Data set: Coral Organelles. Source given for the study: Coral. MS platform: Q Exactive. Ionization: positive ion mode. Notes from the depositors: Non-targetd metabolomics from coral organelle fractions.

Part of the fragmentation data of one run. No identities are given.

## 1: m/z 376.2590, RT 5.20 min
108.0460 2
151.9838 2
208.1434 6
209.1279 40
210.1112 6
210.1436 2
218.1302 11
219.1168 4
228.1122 2
244.0837 2
257.1718 2
275.1768 13
276.1757 3
292.1996 37
293.1860 27
294.1859 6
302.1871 41
303.1880 11
304.1834 2
343.2190 2
358.2505 3
376.2568 100

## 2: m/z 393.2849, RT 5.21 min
143.0913 7
159.0752 10
177.0527 6
196.9128 7
219.0610 6
229.0794 6
238.9231 6
240.8353 7
267.1365 8
271.1586 7
275.1702 7
292.2054 10
293.1866 7
302.1926 22
303.9817 6
334.7487 7
340.9783 6
353.9867 6
358.2430 6
365.2289 7
376.2624 100
377.2631 18

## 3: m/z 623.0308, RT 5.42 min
287.9481 5
289.9417 8
290.9308 4
291.9379 4
329.9570 5
331.9524 13
333.9479 5
351.9579 10
353.9544 4
373.9612 4
393.9689 25
395.9648 5
413.9746 18
415.9708 16
455.9850 21
457.9834 8
475.9923 25
477.9877 39
540.0046 100
541.0101 11
558.0161 33
623.0305 86

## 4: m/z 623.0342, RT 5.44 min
269.9355 6
287.9496 4
289.9431 6
290.9270 5
291.9378 4
331.9552 10
333.9509 5
351.9606 7
353.9569 4
393.9737 22
413.9776 14
415.9745 14
455.9891 22
457.9861 9
475.9972 22
477.9924 42
478.9911 5
540.0114 100
541.0118 12
558.0212 39
559.0269 4
623.0381 100

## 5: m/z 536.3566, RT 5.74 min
104.0651 5
104.1080 100
105.1089 11
132.1001 36
153.0901 8
182.0170 6
201.1292 6
216.1332 6
228.0430 6
241.0406 7
341.1026 6
359.1894 6
361.1646 5
387.1052 6
485.2554 5
536.3502 99

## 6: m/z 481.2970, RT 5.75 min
104.1105 13
105.0951 8
105.1153 8
126.0564 8
140.0749 9
169.1029 6
184.0746 37
200.1121 7
227.0146 6
254.1548 8
259.1800 6
273.1212 6
329.1361 5
342.2053 6
353.1984 10
365.1624 7
367.1937 7
383.2065 6
451.2711 26
452.2957 12
465.2860 7
481.2925 100

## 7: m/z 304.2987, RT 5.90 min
106.0726 7
121.0971 7
133.0997 7
147.0802 5
172.8700 5
173.1358 5
189.1231 6
200.1165 6
211.1439 5
212.2371 100
213.2417 15
217.1213 5
224.0182 6
245.1595 7
269.1897 5
296.8368 6
304.2968 62

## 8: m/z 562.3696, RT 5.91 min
100.1144 3
104.1091 100
105.1150 4
109.0645 4
132.1020 29
133.0669 3
133.1071 3
143.0856 5
167.1163 3
178.1093 23
215.1399 5
229.9684 3
246.8932 3
252.1498 7
278.1311 4
307.1673 3
310.1005 3
334.0853 4
353.1444 3
419.2129 3
562.3743 80

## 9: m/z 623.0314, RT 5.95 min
269.9347 5
289.9411 8
291.9375 4
329.9564 4
331.9523 10
333.9467 5
351.9581 9
353.9556 6
393.9688 24
395.9678 4
413.9767 15
415.9719 15
455.9859 22
457.9819 5
475.9928 25
477.9885 33
478.9918 5
540.0048 100
541.0112 11
558.0161 36
559.0181 4
623.0310 89

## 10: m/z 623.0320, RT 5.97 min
125.9922 5
269.9360 6
287.9466 5
289.9425 8
290.9273 5
329.9568 5
331.9531 13
351.9589 10
353.9552 6
373.9666 5
393.9698 23
413.9756 16
415.9729 13
455.9867 18
457.9861 7
475.9938 23
477.9894 37
478.9900 5
540.0063 100
541.0082 12
558.0173 34
623.0319 89

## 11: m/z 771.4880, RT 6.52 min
107.0856 6
165.0473 5
247.1709 5
270.9210 6
291.2332 5
300.2289 4
346.8948 5
364.1240 5
448.8779 6
486.9678 4
622.0148 4
623.0325 8
658.0829 5
680.9995 6
694.0624 5
755.4854 5
771.4855 100

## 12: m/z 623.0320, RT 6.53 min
269.9360 5
287.9474 4
289.9425 6
290.9245 5
309.9507 4
331.9524 12
333.9484 5
351.9587 9
353.9528 6
393.9702 25
413.9744 17
415.9714 14
455.9885 20
457.9814 8
475.9938 25
477.9883 44
478.9885 6
540.0052 100
541.0083 14
558.0160 35
559.0198 6
623.0325 85

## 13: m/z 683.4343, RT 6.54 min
135.0832 3
141.0284 3
167.1075 3
197.1570 3
215.1515 4
251.0537 3
258.1235 4
260.1449 3
267.1652 3
276.8392 3
307.2474 3
318.2260 3
335.1459 3
352.8974 3
442.7141 3
477.2176 3
511.7021 3
515.0825 3
549.3350 3
622.0448 6
644.0218 3
683.4359 100

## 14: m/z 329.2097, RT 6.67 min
98.9872 5
124.0918 5
147.1195 5
151.9534 5
157.0584 6
171.0764 5
187.0277 5
187.1136 100
187.1442 4
188.1137 7
199.0820 4
199.1058 6
200.1152 5
200.1570 5
203.1454 4
213.1273 27
215.1038 6
225.1282 7
227.1425 15
233.0726 4
281.2229 4
327.2382 11

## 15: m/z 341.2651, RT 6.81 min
101.0572 5
106.0851 7
123.0795 5
131.0819 7
133.0652 5
135.0868 7
151.1458 5
161.0827 5
164.0422 7
169.0210 5
183.1252 5
185.1322 6
187.1465 5
189.0041 5
197.1332 8
203.0783 5
203.1465 14
217.1183 5
233.1537 6
245.0703 6
249.1633 5
341.2664 100

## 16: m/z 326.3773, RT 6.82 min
121.1050 1
125.9108 1
147.0826 1
176.0833 1
185.2137 1
186.2227 20
187.2271 1
223.9771 1
269.1335 2
270.1030 2
270.1429 1
282.1157 1
302.2016 1
324.2058 1
326.3760 100

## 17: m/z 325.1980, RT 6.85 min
97.0621 28
121.0984 26
122.0715 24
148.9578 28
184.2059 25
186.2208 100
207.2208 24
262.9324 33
269.1328 33
270.1443 28
276.1544 24
279.0149 24
309.2171 27
325.1943 76

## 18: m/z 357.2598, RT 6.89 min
117.0678 2
125.0993 2
139.0718 1
151.0727 1
157.0955 1
175.1485 1
185.0952 1
200.1471 1
219.1047 2
223.0869 2
235.1422 2
239.1618 2
243.0998 2
245.0910 2
261.0828 1
307.1003 1
310.1696 1
310.2367 1
317.9956 2
355.2823 22
355.3685 1
357.2600 100

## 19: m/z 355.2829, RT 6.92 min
117.0652 5
145.0531 5
145.1042 4
150.1049 10
168.9791 6
201.0709 5
239.1253 4
355.2813 100

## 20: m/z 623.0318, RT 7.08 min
269.9362 5
287.9463 7
289.9430 9
290.9257 7
291.9386 6
311.9481 5
331.9521 17
351.9602 12
352.9381 5
353.9557 5
393.9690 23
413.9729 18
415.9708 14
455.9895 20
457.9812 7
475.9937 27
477.9891 37
478.9825 6
540.0054 100
541.0113 11
558.0194 43
623.0320 82

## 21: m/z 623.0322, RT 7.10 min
269.9366 4
287.9457 4
289.9425 9
311.9457 5
329.9552 6
331.9543 10
333.9474 4
351.9610 8
353.9577 6
373.9665 5
393.9696 23
411.9772 4
413.9762 13
415.9714 13
455.9863 20
457.9803 6
475.9918 21
477.9896 38
540.0065 100
541.0069 14
558.0156 37
623.0325 78

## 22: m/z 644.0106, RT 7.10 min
104.1078 100
132.1024 40
140.0632 6
156.0883 7
183.1177 6
189.0235 6
196.8647 6
213.0532 6
252.1371 6
263.0782 5
283.0102 5
302.9789 5
311.2453 6
463.1009 5
519.2923 5
566.8719 5
607.3432 5

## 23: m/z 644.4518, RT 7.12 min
104.0130 2
104.1080 82
105.0703 2
105.1122 5
109.0641 2
132.1033 34
133.0976 2
151.0702 2
161.1407 2
181.1155 2
186.1405 2
193.0493 2
252.1419 2
308.8611 2
427.2387 2
519.2395 2
642.3303 2
644.4518 100

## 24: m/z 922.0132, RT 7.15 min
232.0540 4
241.0624 4
256.1914 6
286.8330 5
297.1543 5
370.1604 5
389.0809 4
453.9383 5
486.2532 4
519.2673 12
689.1721 6
790.0003 7
922.0121 100

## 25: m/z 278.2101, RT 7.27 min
95.0843 3
107.0691 3
119.0505 3
134.0622 7
149.0182 5
150.0565 7
151.0293 3
151.0633 100
152.0674 7
165.0777 3
166.0863 55
167.0907 7
190.1466 3
228.9985 5
233.1274 7
257.1144 3
265.0158 5
267.0003 13
278.2099 20

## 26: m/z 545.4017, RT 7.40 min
104.1073 3
132.1031 5
196.1271 3
210.0949 3
240.0273 3
255.1049 3
306.2135 3
336.9467 3
337.2314 3
543.3424 4
545.4077 100

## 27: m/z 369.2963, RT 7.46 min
118.0943 4
209.0300 5
239.1267 4
258.9811 4
262.8994 4
315.1653 4
325.1880 5
369.2969 100

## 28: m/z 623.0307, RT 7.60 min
289.9426 9
290.9261 5
291.9432 6
329.9584 5
331.9555 10
351.9595 9
353.9545 6
373.9648 5
393.9694 27
395.9663 5
413.9752 15
415.9725 15
455.9880 22
457.9822 9
475.9933 26
477.9893 40
478.9850 5
540.0060 100
541.0097 10
558.0164 30
559.0134 5
623.0333 83

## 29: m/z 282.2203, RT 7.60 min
102.0947 2
106.0695 4
122.0541 1
126.9799 2
134.0966 56
135.0981 6
149.1364 2
168.0872 2
170.0956 2
179.1047 2
180.0777 2
184.8892 1
188.9237 2
210.1015 2
210.1299 10
211.1362 25
212.1343 2
215.8937 2
224.1395 2
243.1303 2
258.8925 2
282.2204 100

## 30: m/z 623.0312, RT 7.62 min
269.9391 4
287.9450 4
289.9427 10
290.9242 5
331.9516 16
333.9497 5
351.9592 13
353.9519 4
373.9615 5
393.9684 28
395.9695 4
413.9762 16
415.9707 17
416.9644 4
455.9865 22
457.9844 9
475.9934 28
477.9891 42
540.0054 100
541.0110 12
558.0171 35
623.0316 81

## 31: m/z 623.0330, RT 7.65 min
125.9927 5
245.9378 5
269.9355 6
287.9462 5
289.9409 10
290.9272 4
331.9527 16
351.9609 10
353.9576 6
373.9640 5
393.9686 27
395.9697 5
413.9746 17
415.9730 15
455.9870 18
457.9848 8
475.9911 23
477.9875 47
540.0049 100
541.0116 13
558.0162 36
623.0302 88

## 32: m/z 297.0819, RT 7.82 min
167.1461 6
184.8908 5
207.0393 7
210.9903 6
225.0413 24
227.0241 15
227.0430 10
245.0257 5
247.0100 5
248.9939 8
265.0109 17
266.0231 7
266.9498 6
266.9973 46
268.0014 11
268.9979 9
281.0499 12
282.0335 7
282.0544 10
283.0274 100
284.0334 23
285.0201 9

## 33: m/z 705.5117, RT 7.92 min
137.0981 6
175.0362 5
184.9495 6
204.0612 6
207.1218 5
209.0785 7
220.1328 6
227.0420 6
237.1595 6
247.1564 7
277.2000 6
299.0553 11
355.0655 8
356.0718 8
372.1139 7
460.2607 6
558.3535 5
565.4159 8
596.3897 6
685.4453 9
702.4636 6
705.5060 100

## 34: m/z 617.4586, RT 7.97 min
125.9907 5
142.1554 5
167.9916 5
177.1120 4
245.1562 6
287.9501 7
333.9404 4
336.9606 5
351.9643 5
393.9680 14
395.9645 5
413.9715 11
415.9759 6
455.9920 19
475.9971 5
477.9336 4
477.9905 12
540.0098 38
558.0162 17
602.0039 4
615.3708 7
617.4573 100

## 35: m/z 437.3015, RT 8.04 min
97.0670 8
160.0364 6
165.0595 6
176.0585 7
184.8872 7
186.9839 6
187.1453 6
229.0334 6
235.8928 6
280.1937 6
437.3039 100

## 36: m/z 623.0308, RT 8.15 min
269.9373 5
287.9441 5
289.9445 10
290.9284 5
309.9510 5
311.9446 5
329.9584 5
331.9518 17
351.9578 7
393.9721 27
395.9659 6
411.9805 6
413.9768 15
415.9731 15
455.9861 21
457.9869 8
475.9927 22
477.9889 42
540.0063 100
541.0074 13
558.0157 34
623.0330 87

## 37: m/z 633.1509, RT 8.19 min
223.0644 8
225.0434 7
225.0597 5
227.0392 3
228.0500 2
285.0123 3
286.0107 5
287.0085 6
299.0550 3
299.0766 2
300.0626 6
301.0565 5
343.0208 2
355.0757 4
356.0699 4
357.0684 10
358.0651 3
359.0266 2
359.0670 2
360.0307 3
361.0209 6
633.1525 100

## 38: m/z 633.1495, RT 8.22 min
123.1180 4
184.8903 6
223.0670 10
225.0461 17
226.0371 6
285.0134 16
287.0063 12
299.0607 8
300.0607 11
301.0563 16
302.0610 5
305.0250 6
355.0691 10
356.0658 12
357.0634 20
358.0389 4
358.0729 8
359.0279 5
361.0194 7
362.0257 6
631.3356 4
633.1506 100

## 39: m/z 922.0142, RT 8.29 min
111.0741 5
133.1010 6
157.1035 7
183.0949 6
204.0543 5
233.1580 8
284.8036 7
299.1469 5
353.0751 5
391.9207 5
417.2853 5
438.0640 5
503.2674 6
549.3199 5
551.4972 5
789.9875 5
922.0109 100

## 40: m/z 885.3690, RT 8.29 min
118.9829 6
119.0852 100
120.0924 12
284.8160 6
357.1349 6
377.0168 6
377.0584 16
495.1237 14
571.1605 8
611.2026 6
649.2127 21
650.2114 9
689.2361 27
729.2875 8
730.2735 12
767.2906 38
768.2916 26
769.2974 6
807.3168 24
808.3102 18
809.3414 7
885.3608 48

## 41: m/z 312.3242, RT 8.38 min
102.0956 11
107.0615 4
125.9415 5
135.1074 4
158.1561 5
172.1681 8
184.8896 4
204.1373 4
228.2344 4
293.1758 4
312.3263 100

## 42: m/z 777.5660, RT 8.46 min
104.1060 7
118.0940 5
145.0994 4
168.0610 4
177.1076 4
179.0652 7
184.0721 15
184.8888 4
221.1444 4
225.1557 5
232.1335 4
269.1142 4
308.1439 4
342.6911 4
499.1452 3
589.1273 4
635.4544 4
715.4411 5
774.4184 5
775.4602 5
775.5814 5
777.5739 100

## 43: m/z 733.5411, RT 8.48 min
169.1939 3
177.0210 3
177.1717 4
200.8817 3
211.0970 3
214.0616 5
215.1790 4
255.2101 3
261.1457 3
271.2411 4
277.1712 3
365.1438 3
368.7401 4
512.7567 3
561.4342 3
577.5569 3
597.3049 3
655.4058 3
704.3936 3
731.4301 5
731.5140 7
733.5427 100

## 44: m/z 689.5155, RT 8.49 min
111.1181 3
135.1142 2
140.0626 2
165.0779 2
175.1191 2
182.8652 2
184.0710 2
199.0327 2
208.9200 3
224.0816 3
241.2104 3
245.1497 2
279.1558 2
302.2175 3
357.1128 2
381.1855 2
411.1142 5
440.1270 2
549.4874 3
613.5119 2
686.4673 2
689.5165 100

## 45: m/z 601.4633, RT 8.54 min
121.0633 4
160.1258 3
171.1154 3
181.0659 3
181.0900 2
226.0835 2
233.1570 3
261.0275 3
262.2537 4
267.0854 3
279.1920 3
284.2567 3
291.0033 3
293.1650 3
342.1709 3
396.7519 2
601.4639 100

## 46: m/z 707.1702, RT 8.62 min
167.0580 2
223.0611 3
224.0635 4
225.0466 4
239.0931 3
285.0006 3
286.0076 2
287.0108 2
299.0571 6
300.0612 5
301.0609 3
302.0636 2
355.0672 7
356.0712 6
357.0690 8
358.0663 3
359.0287 3
360.0283 5
361.0211 5
362.0186 3
371.1024 2
707.1677 100

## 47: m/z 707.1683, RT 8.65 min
167.0584 2
223.0664 7
224.0647 4
225.0451 6
227.0404 3
285.0093 3
286.0080 3
287.0020 3
299.0598 7
300.0583 5
301.0602 4
303.0242 3
304.0219 2
355.0703 4
356.0717 7
357.0631 8
358.0631 3
359.0285 4
360.0273 3
361.0297 6
430.0906 3
707.1694 100

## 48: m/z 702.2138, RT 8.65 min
167.0542 20
223.0619 68
224.0669 8
225.0405 52
281.0497 11
285.0057 52
286.0174 13
297.0904 9
299.0641 85
300.0580 29
301.0595 10
303.0190 20
355.0677 100
356.0677 48
357.0616 21
359.0323 62
360.0248 20
361.0320 9
371.1018 24
373.0815 15
429.0763 9
430.0927 17

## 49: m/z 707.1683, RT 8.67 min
107.9574 4
138.1370 5
149.0384 5
197.0760 5
223.0510 4
224.0639 10
227.0405 6
237.0996 7
284.8118 8
285.8128 4
299.0653 6
300.0603 4
301.0596 9
347.0912 4
351.2275 5
355.0637 5
360.0269 4
361.0282 4
408.2024 4
597.4458 4
705.4914 6
707.1664 100

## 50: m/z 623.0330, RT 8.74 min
287.9474 5
289.9433 8
290.9251 6
291.9339 5
309.9519 6
329.9586 5
331.9522 11
351.9585 10
353.9548 7
393.9700 19
395.9691 6
413.9744 16
415.9720 17
455.9882 22
457.9830 6
475.9924 25
477.9897 41
478.9830 5
540.0057 94
541.0046 12
558.0164 38
623.0324 100

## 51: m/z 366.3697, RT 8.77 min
102.0924 8
171.0960 5
172.9906 5
177.0774 4
205.1685 4
221.0846 3
284.2585 4
284.2961 100
285.2989 32

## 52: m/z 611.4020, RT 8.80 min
111.1169 20
142.9470 20
177.0841 18
186.8881 20
190.8997 57
203.1412 21
205.1995 19
219.1786 21
233.2242 25
239.0753 19
243.1389 70
249.1133 25
259.1695 31
273.1443 73
298.1906 21
299.0522 18
310.1752 22
321.1922 19
343.1314 19
418.3225 20
493.2841 100
581.3821 27

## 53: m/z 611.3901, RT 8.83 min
123.0390 4
145.0675 5
196.0690 4
203.1388 5
205.1578 4
223.0635 5
224.0633 4
237.1364 4
243.1317 20
251.1230 4
273.0864 6
273.1461 25
274.0854 4
274.1480 4
285.0035 4
285.8093 4
355.0469 4
493.2897 14
582.3788 4
608.4506 4
609.3796 4
611.3888 100

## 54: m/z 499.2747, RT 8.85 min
135.1159 5
139.1102 4
155.1445 5
162.9018 4
165.0160 4
171.0161 4
175.1408 4
180.1265 5
187.1434 5
203.1382 5
253.1409 4
273.0928 4
383.2204 5
392.7417 5
497.3989 12
499.2738 100

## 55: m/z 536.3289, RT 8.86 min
105.0713 2
147.1173 6
225.0414 1
253.0417 91
254.0464 10
255.0502 1
271.0560 8
281.2852 1
282.2780 10
283.2857 2
309.1046 98
310.1085 19
311.1035 2
327.1113 7
365.1674 100
366.1671 21
367.1601 3
383.1776 5
408.7845 2
421.2289 12
422.2314 2
499.2717 6

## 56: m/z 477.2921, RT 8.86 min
107.0850 1
119.0840 1
147.1173 9
162.1371 2
177.0108 6
215.0603 1
219.2068 1
253.0415 100
254.0453 17
271.0544 6
294.0632 2
309.1042 54
310.1083 8
327.1243 1
363.1818 1
365.1667 17
366.1777 2

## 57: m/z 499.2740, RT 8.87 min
162.9099 6
163.1435 5
174.0497 5
187.0326 7
203.0735 5
223.0942 6
245.1474 6
265.1806 5
273.1462 6
362.0785 6
454.4198 6
497.3465 12
497.3967 100
499.2777 60

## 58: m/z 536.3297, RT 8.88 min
147.1176 6
154.1658 4
225.0454 4
253.0424 100
254.0479 18
281.2938 14
282.2806 26
283.2771 6
299.3065 6
309.1058 66
310.1111 25
327.1080 4
354.8161 8
363.1558 5
363.7784 6
365.1682 67
366.1696 13
379.8029 4
381.8068 5
421.2310 8
453.7979 4
499.2734 6

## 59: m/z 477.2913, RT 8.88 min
95.0872 10
107.0864 8
109.0666 7
113.0607 5
122.1044 5
123.1180 5
137.1347 14
187.1480 6
206.1142 6
224.0629 5
253.0417 100
254.0467 16
271.0510 9
272.0562 5
307.2574 6
309.1042 57
310.1166 10
327.1151 5
331.2630 5
363.1634 5
365.1692 19
475.2820 5

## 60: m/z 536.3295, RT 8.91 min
147.1222 18
183.1133 6
253.0434 100
281.2893 13
282.1978 7
282.2464 8
282.2818 82
283.2741 6
285.0100 9
298.3560 7
299.3035 20
302.8236 6
309.1024 76
310.1173 12
327.1148 14
339.1595 6
365.1662 60
366.1661 24
383.1529 10
404.8138 6
421.2246 16
422.2394 11
